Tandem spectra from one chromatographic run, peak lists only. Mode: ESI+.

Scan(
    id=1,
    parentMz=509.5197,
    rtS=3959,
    m_z=[111.045, 125.048, 135.081, 149.063, 153.088, 163.156, 167.111, 210.145, 224.236, 238.217, 251.250, 280.275, 323.337, 350.399, 416.507, 417.480, 434.532, 435.531, 437.507, 455.532, 491.562, 492.692],
    rel=[1, 1, 1, 2, 2, 2, 2, 2, 1, 2, 2, 2, 1, 2, 6, 5, 22, 22, 4, 100, 4, 6]
)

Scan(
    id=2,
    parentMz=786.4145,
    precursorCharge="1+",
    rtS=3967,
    m_z=[95.085, 97.101, 109.101, 121.101, 125.000, 135.117, 149.133, 184.073, 185.077, 294.315, 313.274, 321.315, 339.289, 350.379, 367.321, 392.293, 395.352, 423.384, 448.356, 786.416],
    rel=[2, 1, 1, 1, 3, 1, 1, 100, 1, 2, 3, 1, 14, 1, 4, 4, 25, 3, 2, 1]
)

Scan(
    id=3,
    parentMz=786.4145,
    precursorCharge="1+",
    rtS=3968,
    m_z=[184.014, 313.337, 339.346, 364.323, 367.346, 390.391, 392.305, 393.301, 395.423, 418.482, 420.372, 423.460, 446.437, 448.436, 474.460, 476.476, 645.724, 726.692, 742.657, 768.091, 768.808],
    rel=[36, 1, 10, 7, 4, 2, 100, 1, 30, 1, 17, 4, 2, 56, 15, 4, 5, 2, 1, 6, 25]
)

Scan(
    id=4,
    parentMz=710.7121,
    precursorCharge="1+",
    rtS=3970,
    m_z=[283.248, 297.189, 311.296, 325.200, 411.367, 423.390, 437.378, 439.386, 451.429, 465.407, 467.475, 493.454, 507.515, 521.500, 535.553, 549.508, 577.617, 652.706, 654.487, 692.821, 693.659, 710.712],
    rel=[15, 11, 9, 33, 30, 19, 20, 34, 10, 69, 12, 64, 9, 67, 12, 27, 9, 93, 9, 52, 100, 95]
)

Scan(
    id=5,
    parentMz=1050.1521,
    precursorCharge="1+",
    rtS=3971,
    m_z=[268.300, 269.304, 296.332, 297.335, 507.570, 524.577, 525.580, 526.583, 527.587],
    rel=[2, 2, 2, 2, 2, 48, 100, 55, 4]
)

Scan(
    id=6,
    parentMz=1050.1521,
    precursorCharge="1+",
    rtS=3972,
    m_z=[524.885, 525.684, 526.553],
    rel=[78, 100, 42]
)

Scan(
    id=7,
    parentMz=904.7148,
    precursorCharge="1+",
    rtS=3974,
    m_z=[183.926, 221.028, 291.209, 309.310, 577.643, 578.653, 592.510, 622.602, 647.507, 648.595, 763.746, 841.959, 843.713, 844.763, 845.684, 846.889, 860.847, 861.548, 869.649, 885.880, 886.819, 887.841],
    rel=[100, 2, 2, 2, 7, 7, 16, 3, 3, 3, 43, 2, 4, 28, 21, 3, 3, 3, 2, 6, 17, 9]
)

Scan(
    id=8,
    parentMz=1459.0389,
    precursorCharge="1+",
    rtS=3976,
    m_z=[573.704, 589.607, 601.583, 603.594, 839.559, 841.588, 853.487, 857.521, 859.703, 861.597, 867.615, 871.625, 876.683, 879.795, 881.645, 884.600, 885.628, 897.576, 899.675, 1325.755, 1389.720, 1441.850],
    rel=[7, 24, 15, 7, 14, 7, 24, 29, 16, 8, 27, 71, 6, 7, 13, 9, 100, 6, 22, 9, 7, 18]
)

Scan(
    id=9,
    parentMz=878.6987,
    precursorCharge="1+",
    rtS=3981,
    m_z=[183.956, 465.434, 479.568, 528.449, 551.574, 592.527, 594.648, 602.646, 603.589, 604.660, 695.725, 737.676, 796.662, 817.697, 818.648, 819.639, 835.636, 859.825, 860.781, 861.831],
    rel=[100, 1, 1, 1, 1, 3, 1, 2, 1, 7, 2, 6, 1, 2, 26, 16, 4, 1, 3, 2]
)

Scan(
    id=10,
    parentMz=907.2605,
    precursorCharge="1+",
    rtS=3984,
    m_z=[149.045, 184.073, 185.077, 186.078, 221.084, 222.085, 225.043, 239.095, 281.051, 282.052, 285.010, 299.062, 341.018, 342.018, 355.070, 356.071, 359.029, 360.029, 400.984, 415.037, 429.088, 430.090],
    rel=[17, 100, 16, 5, 24, 7, 13, 7, 17, 7, 9, 10, 23, 13, 28, 18, 18, 10, 5, 5, 8, 7]
)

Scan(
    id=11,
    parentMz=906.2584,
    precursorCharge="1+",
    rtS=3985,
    m_z=[125.000, 147.066, 149.045, 184.074, 185.077, 207.033, 221.085, 225.043, 239.096, 267.000, 281.052, 285.010, 299.062, 326.966, 341.018, 344.978, 355.071, 359.029, 400.985, 415.037, 418.997, 429.089],
    rel=[3, 3, 10, 100, 11, 3, 16, 7, 4, 3, 11, 6, 8, 1, 19, 2, 23, 14, 4, 5, 1, 7]
)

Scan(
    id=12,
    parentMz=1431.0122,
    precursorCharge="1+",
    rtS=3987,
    m_z=[524.571, 575.896, 576.584, 577.626, 603.739, 604.735, 721.604, 825.626, 851.496, 853.674, 854.607, 856.620, 879.811, 880.647, 905.776, 906.995, 1029.206, 1158.952, 1370.535, 1373.097, 1412.664, 1413.360],
    rel=[29, 20, 57, 19, 19, 17, 17, 19, 18, 33, 53, 21, 21, 17, 41, 36, 21, 33, 29, 19, 36, 100]
)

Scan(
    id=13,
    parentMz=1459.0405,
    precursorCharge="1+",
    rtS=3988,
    m_z=[601.701, 835.849, 840.604, 847.751, 851.603, 852.638, 854.701, 855.672, 856.958, 857.588, 858.747, 875.928, 876.712, 878.050, 881.761, 883.454, 891.610, 1098.912, 1399.034, 1427.645, 1440.466, 1441.422],
    rel=[39, 34, 25, 27, 39, 36, 35, 32, 27, 64, 77, 43, 34, 28, 33, 36, 31, 34, 30, 36, 100, 39]
)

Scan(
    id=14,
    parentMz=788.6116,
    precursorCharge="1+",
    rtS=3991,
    m_z=[184.013, 184.995, 392.266, 393.341, 394.356, 395.341, 396.392, 448.490, 449.406, 450.495, 524.445, 603.636, 647.715, 648.394, 729.665, 769.830, 770.766, 771.750],
    rel=[100, 2, 4, 4, 1, 1, 1, 1, 2, 2, 2, 7, 66, 1, 2, 3, 6, 1]
)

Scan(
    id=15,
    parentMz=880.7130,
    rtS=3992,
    m_z=[184.022, 185.087, 186.106, 285.298, 311.298, 367.422, 453.546, 551.656, 552.627, 592.636, 596.685, 623.613, 624.636, 697.785, 739.773, 798.695, 820.727, 821.742, 837.826, 862.101, 862.884, 863.892],
    rel=[100, 7, 2, 1, 1, 1, 2, 2, 2, 2, 1, 4, 2, 3, 55, 2, 4, 7, 1, 3, 5, 3]
)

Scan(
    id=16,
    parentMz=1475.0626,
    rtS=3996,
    m_z=[575.467, 576.562, 599.642, 600.496, 603.663, 604.597, 745.611, 853.558, 854.583, 871.539, 872.519, 873.580, 874.528, 875.681, 876.666, 879.618, 880.788, 881.603, 882.515, 898.699, 899.586, 900.583],
    rel=[14, 9, 15, 9, 10, 14, 9, 44, 47, 85, 96, 34, 52, 16, 21, 9, 8, 33, 49, 10, 92, 100]
)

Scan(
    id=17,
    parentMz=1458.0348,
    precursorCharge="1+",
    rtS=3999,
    m_z=[575.522, 576.570, 578.296, 601.631, 602.572, 603.711, 604.826, 605.733, 738.683, 782.714, 848.835, 852.362, 853.642, 854.550, 857.514, 879.036, 879.732, 880.678, 881.646, 882.523, 883.640, 1439.948],
    rel=[45, 24, 24, 29, 30, 92, 30, 48, 30, 29, 24, 32, 100, 28, 55, 30, 30, 59, 77, 61, 25, 89]
)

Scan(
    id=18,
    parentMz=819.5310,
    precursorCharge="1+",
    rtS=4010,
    m_z=[183.980, 184.964, 185.979, 322.033, 333.386, 371.211, 445.480, 462.513, 463.480, 565.662, 633.630, 634.624, 672.686, 678.729, 695.731, 721.628, 759.048, 759.711, 760.636, 801.065, 801.804, 802.537],
    rel=[100, 27, 6, 12, 2, 2, 30, 3, 66, 2, 4, 21, 2, 7, 2, 3, 4, 2, 3, 10, 15, 13]
)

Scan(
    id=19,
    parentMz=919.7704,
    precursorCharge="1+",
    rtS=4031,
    m_z=[549.662, 550.672, 591.559, 635.766, 637.638, 639.428, 645.342, 646.634, 648.772, 663.603, 736.784, 832.654, 837.627, 856.935, 858.806, 859.956, 860.762, 884.775, 901.121, 901.879, 902.707, 910.827],
    rel=[12, 100, 17, 12, 14, 19, 12, 17, 26, 21, 23, 36, 21, 14, 15, 50, 73, 16, 18, 65, 35, 13]
)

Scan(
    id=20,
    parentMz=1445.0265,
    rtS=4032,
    m_z=[409.304, 592.520, 823.545, 836.844, 843.462, 850.642, 853.589, 861.812, 868.389, 869.553, 882.621, 885.635, 897.514, 1104.484, 1246.972, 1279.316, 1284.818, 1323.787, 1408.178, 1412.941, 1426.333, 1427.223],
    rel=[17, 22, 16, 30, 20, 42, 27, 16, 17, 17, 18, 23, 42, 21, 16, 19, 17, 19, 28, 16, 100, 57]
)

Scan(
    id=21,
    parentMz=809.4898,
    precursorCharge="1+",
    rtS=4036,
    m_z=[183.975, 291.301, 305.356, 333.330, 339.968, 347.406, 361.400, 417.425, 433.855, 435.429, 684.719, 685.685, 749.554, 750.594, 765.656, 766.745, 791.057, 792.313],
    rel=[3, 1, 1, 1, 15, 1, 1, 48, 1, 100, 4, 2, 6, 4, 3, 1, 2, 17]
)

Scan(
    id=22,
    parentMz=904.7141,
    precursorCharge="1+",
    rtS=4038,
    m_z=[183.943, 309.243, 577.525, 579.507, 594.577, 605.580, 607.683, 622.345, 629.608, 631.670, 647.615, 648.807, 720.880, 721.782, 763.827, 781.724, 844.630, 845.749, 846.853, 885.923, 886.920, 887.808],
    rel=[100, 3, 16, 28, 7, 8, 6, 3, 80, 3, 4, 4, 3, 5, 5, 4, 72, 54, 4, 4, 18, 22]
)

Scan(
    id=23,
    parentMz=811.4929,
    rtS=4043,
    m_z=[208.212, 297.355, 306.372, 319.311, 339.977, 341.006, 342.132, 348.105, 417.473, 419.462, 435.452, 436.507, 437.503, 453.415, 649.079, 751.659, 752.714, 754.004, 767.865, 792.126, 793.577, 794.503],
    rel=[3, 2, 4, 2, 10, 5, 12, 2, 49, 51, 93, 56, 100, 3, 2, 11, 13, 2, 3, 3, 16, 56]
)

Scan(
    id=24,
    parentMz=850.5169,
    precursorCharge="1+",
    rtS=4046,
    m_z=[95.085, 97.101, 111.117, 124.999, 125.132, 146.982, 184.073, 185.077, 186.080, 274.969, 279.268, 363.365, 576.507, 645.618, 667.601, 691.011, 791.594],
    rel=[2, 2, 2, 4, 1, 26, 100, 3, 1, 3, 2, 1, 2, 13, 11, 1, 34]
)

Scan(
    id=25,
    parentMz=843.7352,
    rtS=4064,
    m_z=[183.952, 184.921, 697.661, 702.826, 719.767, 783.807, 784.708, 824.901, 825.833],
    rel=[100, 3, 2, 5, 7, 1, 1, 2, 30]
)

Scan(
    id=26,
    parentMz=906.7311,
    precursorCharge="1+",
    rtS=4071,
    m_z=[183.983, 423.485, 429.131, 451.521, 465.517, 479.582, 493.539, 507.573, 521.629, 549.562, 563.739, 607.711, 633.697, 649.783, 723.698, 824.692, 846.724, 847.781, 863.842, 887.989, 888.906, 889.834],
    rel=[100, 8, 8, 7, 15, 11, 8, 9, 17, 7, 5, 5, 9, 5, 13, 14, 21, 34, 7, 7, 18, 21]
)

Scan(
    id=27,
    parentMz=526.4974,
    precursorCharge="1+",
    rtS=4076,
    m_z=[525.924, 526.630],
    rel=[24, 100]
)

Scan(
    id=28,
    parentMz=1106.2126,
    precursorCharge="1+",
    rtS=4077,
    m_z=[296.332, 297.335, 534.600, 535.603, 536.607, 552.610, 553.612, 554.615, 555.618],
    rel=[8, 5, 2, 3, 1, 61, 100, 44, 6]
)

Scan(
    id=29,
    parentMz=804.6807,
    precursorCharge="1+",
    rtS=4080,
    m_z=[183.996, 184.972, 186.035, 420.409, 522.704, 566.522, 605.624, 619.728, 663.710, 680.852, 744.721, 745.544, 785.839, 786.839, 787.720],
    rel=[100, 7, 1, 2, 5, 1, 20, 2, 3, 1, 1, 3, 2, 7, 2]
)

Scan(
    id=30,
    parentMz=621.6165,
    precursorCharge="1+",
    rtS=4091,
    m_z=[140.972, 155.080, 169.114, 183.117, 197.172, 211.232, 225.176, 239.154, 253.202, 281.296, 297.256, 309.252, 347.361, 365.333, 379.388, 407.448, 435.513, 592.714, 593.746, 602.672, 603.645, 604.729],
    rel=[30, 27, 35, 25, 43, 36, 37, 55, 33, 19, 42, 62, 60, 100, 32, 38, 49, 41, 41, 32, 68, 28]
)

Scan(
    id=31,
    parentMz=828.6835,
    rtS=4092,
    m_z=[183.990, 378.343, 392.326, 406.395, 462.536, 476.500, 490.414, 504.471, 507.525, 560.511, 564.560, 588.602, 629.652, 645.802, 687.664, 768.696, 769.621, 809.981, 810.770, 811.698],
    rel=[100, 2, 6, 2, 2, 1, 4, 2, 2, 2, 1, 3, 3, 1, 6, 3, 10, 1, 8, 7]
)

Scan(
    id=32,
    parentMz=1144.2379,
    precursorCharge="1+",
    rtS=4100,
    m_z=[504.405, 506.540, 508.514, 532.480, 533.431, 552.651, 553.631, 557.551, 566.741, 567.574, 569.609, 582.614, 583.522, 592.676, 651.523, 889.846, 1045.933, 1084.026, 1086.249, 1106.499, 1126.136, 1127.037],
    rel=[9, 3, 4, 14, 5, 33, 5, 7, 3, 3, 3, 5, 4, 100, 3, 3, 5, 14, 3, 6, 18, 3]
)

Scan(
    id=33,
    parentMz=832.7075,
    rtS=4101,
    m_z=[183.982, 184.967, 185.975, 281.109, 355.152, 429.132, 503.157, 577.585, 647.748, 649.781, 689.855, 690.923, 691.729, 706.549, 772.684, 773.633, 814.800, 815.747],
    rel=[100, 26, 6, 2, 6, 1, 2, 2, 2, 2, 1, 1, 16, 1, 2, 5, 5, 3]
)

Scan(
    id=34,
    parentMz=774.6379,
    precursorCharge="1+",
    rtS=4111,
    m_z=[184.010, 184.931, 385.332, 390.321, 489.573, 544.597, 545.543, 573.573, 633.678, 714.868, 731.538, 755.970, 756.876, 757.757, 758.827],
    rel=[100, 2, 3, 8, 2, 2, 3, 1, 9, 2, 10, 4, 10, 3, 1]
)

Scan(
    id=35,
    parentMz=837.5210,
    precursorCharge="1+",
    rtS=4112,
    m_z=[277.294, 333.410, 339.993, 347.424, 444.704, 445.495, 462.871, 463.513, 654.661, 777.625, 778.650, 818.896, 820.285],
    rel=[1, 1, 15, 2, 2, 53, 6, 100, 1, 1, 12, 2, 20]
)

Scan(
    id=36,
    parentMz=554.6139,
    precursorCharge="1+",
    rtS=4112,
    m_z=[296.332, 297.335, 298.338, 300.326, 301.330, 535.602, 536.605, 554.615],
    rel=[26, 33, 4, 3, 4, 20, 5, 100]
)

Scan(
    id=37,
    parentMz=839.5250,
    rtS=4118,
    m_z=[340.044, 341.004, 342.067, 349.421, 445.489, 446.516, 447.448, 463.427, 464.488, 465.471, 564.703, 656.781, 698.803, 762.530, 779.637, 780.737, 781.707, 792.558, 795.804, 820.969, 822.269, 822.970],
    rel=[14, 14, 15, 3, 55, 31, 57, 99, 63, 100, 7, 4, 3, 9, 57, 80, 4, 13, 6, 8, 59, 3]
)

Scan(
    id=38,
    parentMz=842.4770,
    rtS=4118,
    m_z=[184.035, 269.210, 287.242, 295.252, 313.281, 369.363, 392.328, 420.423, 451.510, 495.544, 521.562, 523.633, 543.532, 569.548, 571.550, 575.588, 597.602, 625.640, 807.925, 823.920, 825.100, 825.836],
    rel=[13, 4, 8, 4, 9, 2, 9, 5, 4, 43, 78, 3, 8, 21, 6, 4, 29, 28, 6, 3, 12, 100]
)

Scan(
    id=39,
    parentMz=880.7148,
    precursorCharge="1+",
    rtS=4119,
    m_z=[183.971, 311.263, 535.518, 561.609, 579.556, 581.627, 594.538, 605.658, 609.674, 674.744, 696.655, 697.791, 739.769, 819.893, 820.713, 821.680, 822.803, 837.717, 862.065, 862.941, 863.773],
    rel=[66, 1, 9, 3, 2, 1, 2, 2, 1, 2, 2, 3, 3, 9, 100, 58, 1, 3, 1, 4, 8]
)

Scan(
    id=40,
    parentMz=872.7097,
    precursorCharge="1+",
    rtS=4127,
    m_z=[183.983, 524.372, 543.528, 551.676, 569.565, 590.717, 591.655, 599.498, 608.624, 615.538, 617.577, 619.578, 645.635, 647.649, 687.757, 731.848, 812.317, 813.169, 813.870, 853.989, 854.944, 855.847],
    rel=[100, 2, 4, 2, 3, 2, 3, 4, 2, 6, 3, 5, 6, 3, 15, 8, 2, 3, 6, 7, 12, 10]
)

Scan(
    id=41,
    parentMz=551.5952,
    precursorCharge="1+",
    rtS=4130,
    m_z=[534.766],
    rel=[100]
)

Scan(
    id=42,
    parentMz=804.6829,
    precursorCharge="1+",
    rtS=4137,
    m_z=[183.968, 184.904, 507.509, 533.456, 535.531, 537.474, 547.514, 548.664, 549.647, 566.457, 577.567, 605.599, 619.681, 663.597, 745.556, 786.001, 786.856, 787.791],
    rel=[100, 4, 1, 1, 2, 1, 1, 1, 2, 2, 2, 13, 1, 3, 2, 3, 6, 3]
)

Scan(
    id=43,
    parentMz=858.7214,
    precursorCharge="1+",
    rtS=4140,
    m_z=[184.004, 185.001, 185.977, 474.447, 504.389, 510.570, 536.640, 537.525, 575.629, 593.648, 594.734, 602.010, 673.589, 675.775, 717.750, 798.787, 799.746, 800.775, 815.922, 839.972, 840.897, 841.813],
    rel=[100, 24, 10, 1, 2, 2, 1, 2, 1, 2, 2, 2, 2, 1, 44, 2, 3, 1, 2, 5, 11, 15]
)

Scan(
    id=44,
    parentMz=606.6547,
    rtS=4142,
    m_z=[228.291, 267.312, 282.310, 284.297, 298.359, 300.362, 312.357, 356.424, 495.387, 546.628, 551.366, 564.760, 571.258, 588.667, 589.661],
    rel=[6, 6, 5, 78, 6, 71, 7, 100, 7, 6, 39, 6, 5, 44, 43]
)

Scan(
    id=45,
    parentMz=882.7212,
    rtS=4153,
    m_z=[183.975, 287.283, 313.214, 535.489, 549.538, 553.552, 561.526, 563.539, 581.652, 583.489, 597.544, 607.625, 609.587, 611.640, 623.542, 625.555, 637.576, 822.641, 823.743, 847.735, 864.069, 865.714],
    rel=[20, 3, 6, 33, 18, 5, 33, 6, 5, 6, 12, 18, 13, 12, 5, 13, 13, 6, 5, 6, 4, 100]
)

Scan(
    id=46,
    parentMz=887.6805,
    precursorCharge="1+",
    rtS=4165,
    m_z=[605.511, 631.524, 633.542, 659.560, 886.159],
    rel=[100, 79, 60, 62, 32]
)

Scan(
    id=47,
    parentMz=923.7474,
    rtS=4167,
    m_z=[311.344, 312.268, 313.323, 575.638, 576.605, 577.650, 578.623, 579.564, 611.724, 622.686, 623.588, 624.635, 625.753, 626.704, 649.642, 650.712, 651.644, 652.642, 838.878, 889.008, 905.949, 906.884],
    rel=[5, 6, 5, 16, 57, 87, 60, 5, 5, 6, 13, 14, 7, 5, 6, 14, 8, 11, 5, 6, 15, 100]
)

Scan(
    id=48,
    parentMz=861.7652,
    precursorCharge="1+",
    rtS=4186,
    m_z=[523.667, 549.602, 562.635, 563.691, 564.648, 566.645, 575.745, 577.663, 579.581, 587.721, 588.785, 605.760, 607.676, 662.819, 676.783, 801.776, 803.002, 803.828, 825.915, 843.154, 843.978, 844.843],
    rel=[23, 37, 26, 16, 14, 13, 17, 16, 17, 17, 16, 27, 20, 15, 13, 14, 15, 17, 14, 24, 100, 94]
)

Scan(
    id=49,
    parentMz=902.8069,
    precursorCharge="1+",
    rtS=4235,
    m_z=[339.362, 575.631, 576.670, 577.631, 578.616, 579.592, 580.657, 601.609, 602.628, 603.617, 604.620, 605.630, 619.689, 628.642, 629.648, 630.710, 631.694, 647.741, 843.795, 867.977, 884.975, 885.878],
    rel=[2, 2, 3, 7, 15, 8, 2, 32, 96, 100, 34, 31, 2, 5, 4, 3, 3, 3, 2, 8, 18, 89]
)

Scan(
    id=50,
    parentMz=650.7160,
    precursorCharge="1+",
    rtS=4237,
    m_z=[139.094, 141.010, 152.985, 155.070, 167.063, 169.208, 181.156, 183.173, 195.208, 197.185, 209.207, 282.348, 295.289, 310.368, 323.282, 338.386, 340.402, 594.631, 632.022, 632.930, 633.731],
    rel=[2, 2, 4, 2, 2, 2, 1, 1, 1, 1, 1, 1, 2, 1, 3, 3, 1, 1, 4, 26, 100]
)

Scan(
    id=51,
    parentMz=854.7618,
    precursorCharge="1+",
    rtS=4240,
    m_z=[184.053, 241.300, 311.266, 509.663, 510.577, 570.615, 571.544, 572.558, 573.570, 574.572, 576.716, 596.499, 597.566, 598.578, 599.642, 600.637, 601.576, 609.783, 610.601, 626.666, 838.096, 838.821],
    rel=[6, 4, 5, 60, 91, 4, 16, 26, 13, 9, 4, 5, 46, 100, 32, 17, 8, 6, 14, 11, 11, 65]
)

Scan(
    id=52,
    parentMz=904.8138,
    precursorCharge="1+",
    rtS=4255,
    m_z=[554.622, 565.684, 573.593, 578.666, 579.664, 580.610, 591.680, 592.668, 599.582, 603.592, 604.649, 605.659, 621.545, 623.561, 627.646, 629.700, 630.633, 631.694, 649.584, 845.793, 886.933, 887.861],
    rel=[8, 9, 24, 9, 14, 8, 9, 10, 22, 16, 19, 24, 15, 26, 9, 14, 21, 15, 69, 9, 11, 100]
)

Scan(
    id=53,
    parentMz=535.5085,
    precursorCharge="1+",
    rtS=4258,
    m_z=[121.010, 123.052, 135.011, 137.039, 148.998, 155.055, 163.078, 169.098, 177.105, 191.114, 205.136, 219.124, 225.158, 237.225, 263.301, 279.352, 281.190, 295.329, 307.306, 461.517, 481.524, 517.484],
    rel=[14, 14, 17, 14, 19, 16, 21, 14, 17, 14, 16, 15, 25, 25, 22, 14, 55, 19, 100, 16, 67, 33]
)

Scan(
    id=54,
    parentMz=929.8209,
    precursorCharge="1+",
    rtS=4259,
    m_z=[351.212, 577.618, 578.603, 579.605, 580.604, 601.597, 602.598, 627.631, 628.615, 629.627, 630.627, 645.565, 646.611, 654.631, 655.657, 656.641, 673.569, 674.590, 894.902, 911.850, 912.856, 929.813],
    rel=[4, 3, 13, 19, 9, 13, 4, 4, 8, 14, 10, 16, 5, 7, 14, 11, 14, 5, 3, 19, 78, 100]
)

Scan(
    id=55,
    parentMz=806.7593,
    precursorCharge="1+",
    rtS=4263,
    m_z=[125.000, 170.981, 184.074, 185.077, 186.078, 217.121, 267.269, 267.987, 268.273, 312.025, 477.775, 492.124, 500.220, 539.601, 639.948],
    rel=[3, 1, 100, 17, 6, 2, 14, 1, 7, 1, 1, 1, 1, 1, 1]
)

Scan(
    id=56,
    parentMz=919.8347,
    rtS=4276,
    m_z=[551.650, 577.654, 578.621, 579.687, 587.493, 590.640, 596.596, 603.635, 634.636, 635.685, 636.647, 637.662, 649.708, 663.685, 807.781, 859.952, 861.726, 863.783, 884.936, 901.080, 901.946, 903.056],
    rel=[9, 100, 13, 13, 11, 15, 11, 36, 8, 13, 19, 8, 13, 19, 10, 30, 9, 89, 13, 15, 29, 28]
)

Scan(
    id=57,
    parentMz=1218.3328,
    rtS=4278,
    m_z=[591.764, 608.790, 609.741, 610.700],
    rel=[1, 56, 100, 42]
)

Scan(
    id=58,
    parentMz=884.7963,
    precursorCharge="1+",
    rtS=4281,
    m_z=[102.007, 124.999, 133.062, 184.073, 185.078, 299.205, 328.375, 423.445, 453.495, 492.079, 578.498, 579.529, 602.500, 605.542, 669.770, 783.920],
    rel=[5, 6, 5, 100, 15, 4, 5, 5, 5, 5, 5, 8, 6, 6, 5, 5]
)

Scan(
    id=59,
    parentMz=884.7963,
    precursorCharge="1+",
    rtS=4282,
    m_z=[240.267, 311.217, 312.251, 313.274, 535.670, 537.591, 538.569, 539.562, 599.562, 600.628, 601.625, 602.594, 609.564, 610.579, 611.600, 624.522, 625.571, 626.586, 627.583, 628.687, 867.095, 867.849],
    rel=[4, 5, 6, 4, 5, 38, 100, 92, 13, 18, 19, 4, 4, 12, 20, 6, 16, 56, 71, 4, 10, 93]
)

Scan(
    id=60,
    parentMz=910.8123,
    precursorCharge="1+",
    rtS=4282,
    m_z=[148.959, 155.113, 184.074, 256.743, 287.239, 323.302, 434.964, 604.535, 605.547, 614.742, 625.514, 626.518, 627.519],
    rel=[18, 20, 100, 19, 35, 16, 19, 43, 31, 22, 32, 76, 57]
)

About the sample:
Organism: Homo sapiens
Acquired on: LTQ Orbitrap Velos
Time: 12 hours
Treatment: icMERS-CoV infection
Method: lipidomics, positive mode
Material: Calu-3 2B4 cells
Dataset: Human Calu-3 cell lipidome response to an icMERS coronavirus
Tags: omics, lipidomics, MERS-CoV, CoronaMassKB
